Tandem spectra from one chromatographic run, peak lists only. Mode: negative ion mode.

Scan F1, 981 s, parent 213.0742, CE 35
picco 63.9612: 10, picco 64.9690: 21, picco 65.9684: 2, picco 66.9649: 1, picco 92.0493: 3, picco 93.0526: 3, picco 136.0427: 3, picco 137.0462: 2
picco 141.0005: 3, picco 142.0040: 5, picco 146.0964: 1, picco 147.0998: 7, picco 148.1122: 1, picco 149.1154: 12, picco 156.0115: 2, picco 157.0151: 2
picco 213.0778: 100

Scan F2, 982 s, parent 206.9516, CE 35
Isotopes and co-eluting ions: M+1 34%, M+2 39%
picco 74.9925: 1, picco 132.9833: 7, picco 188.9408: 1, picco 206.9518: 100

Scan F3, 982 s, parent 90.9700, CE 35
picco 50.0023: 2, picco 56.9242: 1, picco 58.0091: 1, picco 59.9660: 1, picco 74.9895: 8, picco 90.9701: 100

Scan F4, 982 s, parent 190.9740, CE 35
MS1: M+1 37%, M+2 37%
picco 81.0445: 1, picco 90.9701: 4, picco 108.0554: 1, picco 132.9832: 2, picco 134.9808: 1, picco 149.0825: 1, picco 150.9583: 3, picco 164.9385: 10
picco 190.9741: 100

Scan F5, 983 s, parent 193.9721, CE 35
picco 61.9871: 6, picco 64.0229: 3, picco 81.9014: 2, picco 96.1068: 2, picco 136.9389: 9, picco 191.9751: 2, picco 193.9723: 100

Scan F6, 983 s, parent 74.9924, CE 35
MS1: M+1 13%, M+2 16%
picco 74.9925: 100

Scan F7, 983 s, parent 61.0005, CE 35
picco 60.9918: 100

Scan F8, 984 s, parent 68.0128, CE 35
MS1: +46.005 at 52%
picco 50.0024: 37, picco 63.9253: 1, picco 65.9973: 4, picco 68.0129: 100

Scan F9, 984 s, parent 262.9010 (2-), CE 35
picco 60.9919: 9, picco 74.9926: 21, picco 156.9421: 11, picco 216.9353: 11, picco 222.9144: 24, picco 223.9320: 9, picco 225.9409: 11, picco 236.4333: 12
picco 236.9215: 39, picco 236.9329: 19, picco 237.4228: 9, picco 245.9389: 12, picco 249.4243: 11, picco 249.9114: 100, picco 250.4122: 21, picco 258.4288: 25
picco 258.9279: 48, picco 259.4282: 15, picco 271.4195: 10, picco 271.9184: 27, picco 280.9194: 26, picco 306.8996: 20

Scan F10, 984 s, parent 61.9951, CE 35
picco 60.9919: 1, picco 61.9871: 100, picco 61.9952: 33

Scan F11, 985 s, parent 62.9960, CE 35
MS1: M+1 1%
picco 62.9961: 100

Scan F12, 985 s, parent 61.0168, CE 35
picco 60.9918: 100

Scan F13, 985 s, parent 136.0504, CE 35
picco 59.0809: 14, picco 59.0832: 12, picco 63.9612: 23, picco 65.0133: 24, picco 67.0288: 26, picco 70.0500: 12, picco 75.9934: 19, picco 77.0132: 13
picco 78.9577: 27, picco 83.0655: 14, picco 90.9767: 13, picco 94.0400: 22, picco 94.8577: 14, picco 96.0317: 20, picco 106.0398: 32, picco 118.0398: 24
picco 136.0506: 100

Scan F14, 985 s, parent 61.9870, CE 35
picco 60.9919: 1, picco 61.9871: 100, picco 61.9951: 33

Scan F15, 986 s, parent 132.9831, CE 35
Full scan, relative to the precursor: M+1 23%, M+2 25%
picco 65.0132: 2, picco 74.9925: 9, picco 91.0288: 2, picco 93.0001: 3, picco 106.0397: 1, picco 132.9832: 100

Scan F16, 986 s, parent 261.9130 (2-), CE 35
picco 74.9926: 30, picco 111.6841: 8, picco 192.8372: 9, picco 215.9367: 9, picco 222.4431: 15, picco 223.0366: 17, picco 224.9427: 23, picco 231.9488: 10
picco 235.4345: 13, picco 235.9335: 36, picco 236.4337: 12, picco 244.9388: 24, picco 248.9255: 18, picco 249.4243: 10, picco 257.9289: 100, picco 258.4287: 37
picco 261.9134: 69, picco 270.9041: 13, picco 270.9187: 42, picco 271.4181: 15, picco 309.0103: 8, picco 428.8848: 18

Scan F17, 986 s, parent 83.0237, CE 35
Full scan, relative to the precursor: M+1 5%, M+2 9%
picco 56.0003: 1, picco 65.0133: 2, picco 83.0238: 100

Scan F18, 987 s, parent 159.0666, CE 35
picco 55.9244: 5, picco 65.0133: 51, picco 65.9973: 5, picco 74.9925: 100, picco 76.9901: 22, picco 78.9176: 100, picco 89.0133: 5, picco 90.0086: 9
picco 90.9701: 10, picco 91.0290: 13, picco 92.9661: 6, picco 93.0527: 16, picco 106.0398: 79, picco 118.0398: 20, picco 118.9409: 11, picco 119.0479: 13
picco 132.0195: 5, picco 132.0557: 44, picco 132.9833: 13, picco 135.9816: 5, picco 140.9646: 8, picco 159.0666: 61

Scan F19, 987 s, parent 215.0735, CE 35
picco 65.9570: 10, picco 66.9648: 22, picco 74.9924: 3, picco 92.0494: 3, picco 93.0527: 3, picco 132.9832: 3, picco 138.0386: 3, picco 139.0419: 2
picco 142.9962: 4, picco 143.9997: 6, picco 144.0080: 5, picco 147.0999: 7, picco 148.9608: 23, picco 149.1155: 14, picco 158.0073: 2, picco 159.0108: 3
picco 171.0195: 1, picco 172.0029: 1, picco 174.9403: 7, picco 188.9532: 2, picco 192.9512: 3, picco 215.0735: 100

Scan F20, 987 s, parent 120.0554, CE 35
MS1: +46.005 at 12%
picco 61.9871: 3, picco 65.0133: 4, picco 65.9972: 2, picco 79.0289: 5, picco 94.9918: 3, picco 120.0555: 100

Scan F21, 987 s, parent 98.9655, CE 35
picco 81.9518: 29, picco 98.9630: 100

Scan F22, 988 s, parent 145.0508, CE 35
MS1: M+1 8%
picco 64.0181: 8, picco 65.0132: 7, picco 77.0132: 12, picco 99.0800: 6, picco 100.9245: 19, picco 112.8658: 5, picco 118.0398: 100, picco 145.0510: 36

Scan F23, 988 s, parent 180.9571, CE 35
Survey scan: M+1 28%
picco 64.0463: 2, picco 68.9055: 2, picco 74.9925: 100, picco 75.9935: 2, picco 140.9645: 45, picco 152.1506: 2, picco 158.9752: 13, picco 180.9571: 3

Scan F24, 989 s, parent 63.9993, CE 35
picco 58.5586: 3, picco 60.9919: 3, picco 63.9994: 100

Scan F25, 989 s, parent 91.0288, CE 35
picco 50.0023: 20, picco 59.9661: 8, picco 64.0180: 4, picco 74.9895: 47, picco 91.0289: 100

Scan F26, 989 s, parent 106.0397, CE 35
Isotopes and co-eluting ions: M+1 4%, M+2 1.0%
picco 64.0180: 11, picco 65.0132: 13, picco 106.0398: 100

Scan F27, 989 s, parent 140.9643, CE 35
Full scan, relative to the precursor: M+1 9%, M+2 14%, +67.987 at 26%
picco 63.9611: 5, picco 74.9925: 100, picco 75.9933: 1, picco 99.0552: 1, picco 114.0088: 1, picco 140.9648: 2

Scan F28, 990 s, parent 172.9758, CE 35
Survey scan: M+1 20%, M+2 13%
picco 65.0132: 4, picco 67.0289: 3, picco 72.0642: 1, picco 74.9925: 49, picco 81.0446: 2, picco 87.0188: 1, picco 90.9701: 17, picco 91.0288: 4
picco 105.0446: 2, picco 106.0396: 2, picco 119.0237: 3, picco 130.0399: 1, picco 132.0556: 8, picco 132.9832: 100, picco 133.9839: 3, picco 146.0351: 5
picco 146.0711: 2, picco 149.9619: 1, picco 154.9464: 10, picco 154.9586: 10, picco 170.0753: 1, picco 172.9760: 93

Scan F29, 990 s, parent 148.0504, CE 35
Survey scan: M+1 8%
picco 50.9781: 2, picco 51.9060: 2, picco 65.0132: 3, picco 65.9971: 2, picco 74.9925: 100, picco 92.0493: 6, picco 106.0398: 8, picco 121.0395: 5
picco 146.0965: 7, picco 148.0506: 17

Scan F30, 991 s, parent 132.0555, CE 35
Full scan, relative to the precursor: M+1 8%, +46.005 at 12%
picco 58.0286: 4, picco 58.9913: 3, picco 64.0180: 6, picco 65.0133: 15, picco 67.0289: 74, picco 74.9925: 17, picco 77.0133: 4, picco 81.0446: 17
picco 85.0919: 3, picco 91.0289: 100, picco 93.0000: 6, picco 105.0446: 32, picco 132.0556: 84

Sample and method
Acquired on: Q Exactive
Study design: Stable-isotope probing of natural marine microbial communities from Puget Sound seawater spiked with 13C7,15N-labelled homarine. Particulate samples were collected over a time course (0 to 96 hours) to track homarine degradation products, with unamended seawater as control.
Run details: method: HILIC negative mode DDA; time: 0 hours; material: marine particulate matter on filter; treatment: unamended control (no labelled homarine); setting: Puget Sound seawater, 8 m depth, summer; latitude and longitude as deposited: 48.15 N, 123.01 W
Data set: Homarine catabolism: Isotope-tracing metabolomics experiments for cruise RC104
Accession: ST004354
